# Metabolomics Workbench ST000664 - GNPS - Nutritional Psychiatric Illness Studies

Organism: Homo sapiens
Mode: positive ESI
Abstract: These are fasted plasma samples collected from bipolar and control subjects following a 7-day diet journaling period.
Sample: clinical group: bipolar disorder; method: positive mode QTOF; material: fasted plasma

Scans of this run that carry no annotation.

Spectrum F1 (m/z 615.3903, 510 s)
{"masses": [313.274,314.277,341.305,342.309,578.674,579.532,580.533,598.546], "heights": [18,17,17,20,3,13,100,5]}

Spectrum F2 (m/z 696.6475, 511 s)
{"masses": [55.060,83.086,100.113,295.196,296.200,311.298,313.210,314.214,323.223,324.227,341.236,342.248,352.227,369.353,379.251,398.269,579.530,580.470,581.537,635.473,636.491,696.642], "heights": [1,2,37,6,3,1,1,1,6,5,1,1,1,3,1,1,1,2,8,1,23,100]}

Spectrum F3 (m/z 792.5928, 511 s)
{"masses": [116.969,195.036,196.040,493.389,603.532], "heights": [5,100,16,8,3]}

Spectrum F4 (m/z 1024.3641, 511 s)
{"masses": [184.074,427.324,427.828,725.593,726.096,726.581,726.608,759.475,793.613,829.706,830.707,830.746,852.660,852.700,1024.364], "heights": [8,4,3,50,100,4,5,3,5,18,30,4,3,4,65]}

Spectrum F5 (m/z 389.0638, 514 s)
{"masses": [116.969,134.979,195.037,371.056,389.065], "heights": [28,4,100,19,6]}

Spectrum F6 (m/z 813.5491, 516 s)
{"masses": [59.064,184.074,217.019,619.526,628.534,795.683,811.070,813.551], "heights": [2,100,37,57,2,9,2,35]}

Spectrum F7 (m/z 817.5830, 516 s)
{"masses": [116.969,184.074,185.077,186.079,195.037,759.569,799.693,815.073,817.595], "heights": [4,100,18,6,77,6,4,3,24]}

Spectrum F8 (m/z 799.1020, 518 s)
{"masses": [59.063,184.073,217.017,393.034,411.044,587.058,605.072,781.073,799.100], "heights": [9,3,56,3,100,6,30,2,16]}

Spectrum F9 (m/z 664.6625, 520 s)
{"masses": [59.063,267.283,278.283,279.286,280.290,297.300,298.297,496.272,552.333,616.628,628.631,629.534,646.637,647.541,664.663], "heights": [12,2,11,19,7,2,2,2,3,3,8,7,92,5,100]}

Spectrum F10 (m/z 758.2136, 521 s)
{"masses": [147.065,184.073,207.033,221.083,266.996,281.051,295.104,299.061,326.964,341.016,355.069,359.025,369.122,415.037,429.086,475.001,503.104,563.069,741.199,741.527,756.166,758.217], "heights": [2,17,1,3,1,15,1,1,2,7,5,1,1,6,8,1,11,1,1,1,1,100]}

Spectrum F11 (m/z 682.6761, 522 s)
{"masses": [59.063,60.064,264.268,265.272,278.271,278.291,339.283,553.337,577.510,580.533,606.600,609.389,619.605,619.623,624.624,647.597,664.637,665.454,665.491,682.677], "heights": [26,1,2,1,1,1,1,2,1,1,3,2,1,2,4,2,1,4,1,100]}

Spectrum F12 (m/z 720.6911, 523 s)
{"masses": [59.063,184.073,264.272,278.282,579.531,605.542,626.620,635.542,644.599,644.634,662.664,718.411,720.693], "heights": [10,2,1,1,11,1,1,2,1,3,1,1,100]}

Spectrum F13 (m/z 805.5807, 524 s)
{"masses": [116.969,184.072,195.036,341.305,342.307,360.317,430.251,622.487,633.543,787.643], "heights": [5,5,100,3,2,3,3,5,2,3]}

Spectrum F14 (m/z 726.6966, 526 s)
{"masses": [59.063,250.254,264.271,287.251,369.349,370.352,371.361,453.369,495.435,543.510,565.510,579.525,607.548,611.543,644.596,658.619,668.658,685.440,690.680,691.619,724.359,726.706], "heights": [11,1,1,3,3,7,3,7,1,3,1,5,1,6,1,5,8,1,3,3,2,100]}

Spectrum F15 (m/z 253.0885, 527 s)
{"masses": [59.063,88.938,114.952,116.969,134.980,152.990,195.036,253.089], "heights": [48,3,2,70,6,3,100,14]}

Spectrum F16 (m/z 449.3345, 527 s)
{"masses": [59.063,60.059,116.964,195.041,197.051,253.088,254.093,255.096,373.051,391.068,391.296,419.309,419.340,449.333], "heights": [88,7,8,11,3,6,6,22,7,12,2,5,5,100]}

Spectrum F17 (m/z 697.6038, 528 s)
{"masses": [59.063,135.118,147.116,161.133,287.277,288.278,293.211,294.214,311.221,312.224,369.351,370.355,582.542,618.607,658.611,680.571,697.604], "heights": [18,2,2,2,2,2,9,7,7,5,53,73,2,2,2,15,100]}

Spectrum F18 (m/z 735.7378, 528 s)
{"masses": [59.062,184.073,250.252,264.269,282.277,418.343,419.331,600.615,618.615,619.521,636.627,735.746], "heights": [3,14,8,18,3,4,3,7,100,3,31,6]}

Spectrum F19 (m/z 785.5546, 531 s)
{"masses": [184.073,185.076,323.223,324.234,325.229,341.239,341.303,359.309,389.303,427.255,512.404,663.520,664.536,665.529,723.540,723.575,724.541,725.545,726.503,726.532,768.633,783.084], "heights": [48,7,4,5,4,3,6,5,4,5,3,7,4,26,9,3,12,100,4,5,4,5]}

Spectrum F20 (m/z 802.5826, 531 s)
{"masses": [124.998,184.073,185.076,267.268,341.303,359.314,427.249,483.381,491.399,575.504,744.582,784.659,785.555,802.583], "heights": [2,43,6,7,47,63,100,20,3,2,2,4,9,17]}

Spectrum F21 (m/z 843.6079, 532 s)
{"masses": [124.999,184.073,217.019,218.021,648.555,649.560,723.541,724.537,785.594,825.720,841.000,843.596], "heights": [2,100,13,4,6,18,10,2,2,6,2,49]}

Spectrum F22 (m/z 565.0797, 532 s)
{"masses": [116.969,195.036,268.950,310.997,329.008,353.042,371.053,565.082], "heights": [3,26,3,5,11,3,100,8]}

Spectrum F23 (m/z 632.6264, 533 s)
{"masses": [252.270,264.269,266.283,278.283,282.280,296.293,348.306,354.376,602.615,602.635,614.619,630.610,632.628], "heights": [2,15,2,16,2,2,1,1,1,1,6,1,100]}

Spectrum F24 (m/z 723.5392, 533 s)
{"masses": [323.225,341.235,341.298,379.254,397.266,607.499,663.519,681.525,706.498,723.541], "heights": [25,4,1,3,2,1,43,1,4,100]}

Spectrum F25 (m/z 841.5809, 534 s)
{"masses": [184.075,217.018,647.556,841.582], "heights": [4,54,100,90]}

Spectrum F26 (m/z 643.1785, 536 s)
{"masses": [267.269,341.305,342.309,606.616,607.562,608.566,626.578], "heights": [3,51,31,2,60,100,4]}

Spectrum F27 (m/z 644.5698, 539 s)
{"masses": [341.305,342.308,343.311,607.565,608.567,609.568,627.581], "heights": [10,20,14,6,7,100,4]}

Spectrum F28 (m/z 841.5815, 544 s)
{"masses": [184.073,217.017,647.553,783.570,841.580], "heights": [2,55,100,2,89]}

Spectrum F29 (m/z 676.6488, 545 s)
{"masses": [250.253,262.253,264.268,280.263,290.285,308.292,640.634,658.648,676.643], "heights": [2,14,5,2,10,2,8,68,100]}

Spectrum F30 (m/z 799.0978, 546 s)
{"masses": [217.018,393.035,411.046,587.057,605.073,799.101], "heights": [57,3,100,6,30,22]}

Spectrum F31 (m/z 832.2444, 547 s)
{"masses": [184.073,207.029,221.083,266.999,281.050,299.060,326.966,341.009,341.024,355.069,369.116,400.979,415.034,429.087,503.104,577.136,596.595,649.513,686.630,772.606,773.512,815.202], "heights": [18,5,23,7,32,7,4,6,7,100,3,4,15,20,14,9,14,8,3,8,8,6]}

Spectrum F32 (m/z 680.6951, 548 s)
{"masses": [59.063,161.135,264.267,278.285,367.334,369.350,383.329,427.004,439.204,495.267,551.331,565.544,607.388,621.037,622.612,645.558,645.606,662.622,662.668,663.452,663.575,680.699], "heights": [12,2,3,2,4,43,4,1,4,13,10,2,15,6,2,15,2,3,7,55,3,100]}

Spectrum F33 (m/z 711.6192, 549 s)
{"masses": [59.063,325.212,327.216,343.217,412.347,439.369,439.392,440.381,465.396,466.390,468.413,493.426,494.398,494.429,496.443,517.296,521.443,522.452,653.642,709.337,709.458,711.617], "heights": [27,2,1,3,2,1,1,1,2,4,2,4,1,10,1,1,1,3,3,1,1,100]}

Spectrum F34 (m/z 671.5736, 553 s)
{"masses": [149.135,303.233,313.293,341.303,342.307,367.334,369.347,370.340,550.627,635.570,636.596,654.600,654.624,671.583], "heights": [2,5,2,28,25,3,73,37,5,2,100,4,3,61]}

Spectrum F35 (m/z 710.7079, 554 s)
{"masses": [59.063,183.176,211.206,265.250,411.347,437.360,439.379,465.393,467.408,493.424,495.441,521.455,523.471,549.487,577.516,693.614,710.701], "heights": [3,2,2,2,100,37,26,71,25,99,8,92,9,31,8,2,20]}

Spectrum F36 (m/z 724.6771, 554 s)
{"masses": [59.063,100.113,323.219,361.271,411.346,425.362,425.391,437.355,439.384,464.382,465.399,493.425,521.449,524.528,565.494,648.648,664.523,664.639,666.656,666.677,706.649,707.495], "heights": [100,74,39,10,25,19,11,8,11,12,9,18,22,12,10,38,63,40,14,21,14,11]}

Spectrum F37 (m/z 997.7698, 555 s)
{"masses": [59.063,289.283,307.292,429.372,430.380,445.366,446.366,488.433,503.445,504.429,905.684,914.454,937.581,962.802,997.777], "heights": [2,2,2,72,19,32,3,11,2,6,2,2,4,2,100]}

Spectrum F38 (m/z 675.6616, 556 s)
{"masses": [360.351,638.572,640.624,658.636,675.656], "heights": [41,2,100,5,8]}

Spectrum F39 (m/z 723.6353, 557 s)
{"masses": [59.063,323.229,341.230,369.356,582.561,608.554,608.589,663.519,663.551,664.663,665.669,681.621,705.681,706.508,723.639], "heights": [15,2,2,1,1,1,1,3,1,1,1,1,1,4,100]}

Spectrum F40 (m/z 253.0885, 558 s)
{"masses": [59.063,88.937,114.952,116.969,134.978,152.988,195.036,253.089], "heights": [48,3,2,69,6,2,100,12]}

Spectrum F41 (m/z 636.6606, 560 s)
{"masses": [268.299,282.314,286.307,368.388,618.651,619.549,619.645,636.658], "heights": [28,2,5,12,40,1,1,100]}

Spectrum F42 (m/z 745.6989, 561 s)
{"masses": [59.065,70.065,88.078,184.075,185.084,195.038,676.583,687.590,710.525,745.695], "heights": [2,1,35,12,2,5,3,6,4,100]}

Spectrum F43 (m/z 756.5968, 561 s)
{"masses": [184.071,337.241,355.251,397.290,416.308,483.362,551.506,641.616,696.581,739.590,756.601], "heights": [2,21,3,2,1,1,2,1,35,1,100]}

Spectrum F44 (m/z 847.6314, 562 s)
{"masses": [59.063,116.968,184.075,195.036,429.370,430.373,549.485,576.511,662.617,680.627,787.610,789.605,847.639], "heights": [4,4,5,100,4,4,3,2,4,9,4,12,29]}

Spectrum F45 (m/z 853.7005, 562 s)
{"masses": [59.063,116.967,195.036,196.039,659.649,768.612,793.546], "heights": [4,5,100,14,2,2,3]}

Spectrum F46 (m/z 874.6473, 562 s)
{"masses": [195.035,217.018,575.496,577.500,577.522,601.518,680.615,857.721,857.747,874.645], "heights": [3,42,4,3,2,6,100,3,2,88]}

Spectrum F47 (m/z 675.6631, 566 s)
{"masses": [360.351,640.625,658.638,675.662], "heights": [16,100,2,7]}

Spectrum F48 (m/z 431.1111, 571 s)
{"masses": [116.968,134.978,195.036,237.083,431.116], "heights": [16,4,73,100,8]}

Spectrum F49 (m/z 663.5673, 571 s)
{"masses": [147.117,161.134,233.229,243.216,277.216,287.276,295.225,313.292,369.351,495.261,551.318,607.385,663.559], "heights": [3,4,3,4,15,3,31,2,100,2,3,5,67]}

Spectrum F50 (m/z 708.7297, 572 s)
{"masses": [59.063,189.165,295.237,305.259,367.338,369.350,369.384,370.354,371.374,409.324,411.349,411.373,593.510,593.536,648.590,673.562,673.614,691.565,691.583,708.729], "heights": [20,1,4,1,8,30,2,11,1,1,2,2,4,6,1,13,17,3,1,100]}

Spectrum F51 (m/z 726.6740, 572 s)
{"masses": [59.062,369.320,411.349,426.368,439.378,439.405,453.387,467.359,467.412,481.409,481.428,495.431,509.460,523.468,537.477,593.534,611.519,667.490,668.650,685.421,708.698,709.624], "heights": [66,13,21,11,52,14,53,11,100,26,50,40,37,30,16,12,25,18,22,22,18,23]}

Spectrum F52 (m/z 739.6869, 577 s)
{"masses": [59.063,437.361,438.366,439.375,440.380,465.392,466.395,467.405,468.412,493.424,494.428,495.436,496.440,521.454,522.456,524.473,549.482,550.487,552.501,577.515,578.522,606.553], "heights": [29,7,12,68,100,45,94,18,24,30,61,7,15,21,51,9,15,65,15,11,34,8]}

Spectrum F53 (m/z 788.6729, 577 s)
{"masses": [184.073,185.075,467.408,489.393,491.403,493.428,495.442,506.488,515.409,521.455,543.437,549.486,571.463,573.483,575.498,577.516,599.496,703.613,726.612,769.635,771.637,788.666], "heights": [16,1,9,1,2,3,2,2,4,4,3,15,2,2,2,2,2,34,3,1,4,100]}

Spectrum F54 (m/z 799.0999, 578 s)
{"masses": [217.018,393.042,411.044,587.053,605.072,799.105], "heights": [66,3,100,7,33,19]}

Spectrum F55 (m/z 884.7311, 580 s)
{"masses": [184.074,313.274,549.492,571.462,573.483,575.497,577.515,589.477,597.480,599.505,601.515,611.461,613.491,625.521,846.680,849.681,867.699,884.730], "heights": [2,2,2,1,28,41,9,1,1,2,2,2,1,1,1,1,14,100]}

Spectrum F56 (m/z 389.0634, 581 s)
{"masses": [116.968,134.979,195.036,371.053,389.066], "heights": [28,4,100,22,6]}

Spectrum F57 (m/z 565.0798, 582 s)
{"masses": [116.968,195.035,268.955,310.996,329.009,353.043,371.053,565.085], "heights": [3,22,2,4,11,2,100,9]}

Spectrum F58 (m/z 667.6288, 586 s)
{"masses": [59.063,195.037,237.083,367.343,368.326,368.339,369.349,370.351,608.450,609.396,667.629], "heights": [24,2,1,2,2,5,18,23,1,1,100]}

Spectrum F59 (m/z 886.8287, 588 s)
{"masses": [313.273,573.484,575.500,577.516,589.477,613.479,851.708,869.719], "heights": [3,3,100,18,3,6,3,25]}

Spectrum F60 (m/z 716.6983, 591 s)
{"masses": [59.063,222.803,222.908,227.188,249.038,249.824,369.353,681.586,681.647,699.526,699.584,699.628,699.712,716.708], "heights": [15,1,1,2,1,1,9,2,4,3,2,1,1,100]}

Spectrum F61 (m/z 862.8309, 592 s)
{"masses": [88.076,195.036,547.470,549.487,551.500,563.471,575.502,577.515,589.488,603.532,822.672,845.708,862.825], "heights": [4,2,9,19,4,3,100,18,3,36,2,7,29]}

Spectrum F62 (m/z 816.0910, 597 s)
{"masses": [184.073,233.195,495.438,517.409,517.421,518.536,519.435,521.455,523.456,543.429,545.462,549.486,571.477,577.514,599.498,731.614,731.656,758.556,758.584,798.045,798.771,799.669], "heights": [100,6,16,7,6,17,22,13,11,30,12,19,12,74,20,9,9,22,9,7,19,14]}

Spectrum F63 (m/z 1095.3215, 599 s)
{"masses": [59.064,184.075,195.036,195.054,811.667,824.678,849.709,900.701,900.732,900.767,901.661,901.701,901.739,901.782,999.806,1029.861,1051.702,1059.883,1095.315], "heights": [4,2,8,1,2,1,4,4,3,2,2,7,2,3,1,1,5,1,100]}
